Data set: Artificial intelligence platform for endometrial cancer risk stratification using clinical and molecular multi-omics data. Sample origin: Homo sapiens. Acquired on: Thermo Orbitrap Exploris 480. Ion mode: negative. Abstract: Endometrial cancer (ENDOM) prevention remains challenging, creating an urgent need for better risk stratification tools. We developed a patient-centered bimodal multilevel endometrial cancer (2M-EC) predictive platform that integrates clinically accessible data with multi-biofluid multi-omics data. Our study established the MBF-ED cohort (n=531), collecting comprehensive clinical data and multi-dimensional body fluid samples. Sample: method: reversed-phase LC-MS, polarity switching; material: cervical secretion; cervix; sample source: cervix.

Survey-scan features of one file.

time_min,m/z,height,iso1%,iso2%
7.01,255.160,4.4e5,-,-
7.01,473.288,4.1e5,39,-
7.01,373.045,3.8e5,-,-
7.01,209.155,3.6e5,-,-
7.02,213.149,1.4e6,11,-
7.02,370.260,9.6e5,26,-
7.02,213.067,5.9e5,-,-
7.02,199.170,5.2e5,-,-
7.03,167.108,1.4e6,-,-
7.04,207.139,3.1e6,14,-
7.04,267.114,1.6e6,15,-
7.05,149.061,3.0e6,11,-
7.05,255.079,6.4e5,-,-
7.05,554.347,4.4e5,-,-
7.05,480.309,4.1e5,-,-
7.05,427.228,4.1e5,-,-
7.06,489.081,1.2e6,23,44
7.06,429.191,7.8e5,25,-
7.06,229.181,3.6e5,-,-
7.07,525.249,3.4e6,35,6
7.07,195.139,3.3e6,12,-
7.07,239.129,2.7e6,14,-
7.07,328.166,2.0e6,23,-
7.07,127.001,1.5e6,-,-
7.07,200.012,1.3e6,-,-
7.07,309.170,1.3e6,-,-
7.07,286.145,1.2e6,-,-
7.07,202.009,4.0e5,-,-
7.07,285.161,3.3e5,-,-
7.08,581.240,1.0e6,34,-
7.08,451.177,5.1e5,23,-
7.08,290.212,5.0e5,-,-
7.08,324.218,4.0e5,-,-
7.10,103.040,9.6e5,-,-
7.10,393.223,4.0e5,-,-
7.10,520.348,3.5e5,30,-
7.11,391.285,2.7e6,29,-
7.11,459.202,7.2e5,-,-
7.11,449.174,3.3e5,-,-
7.12,224.093,2.0e6,-,-
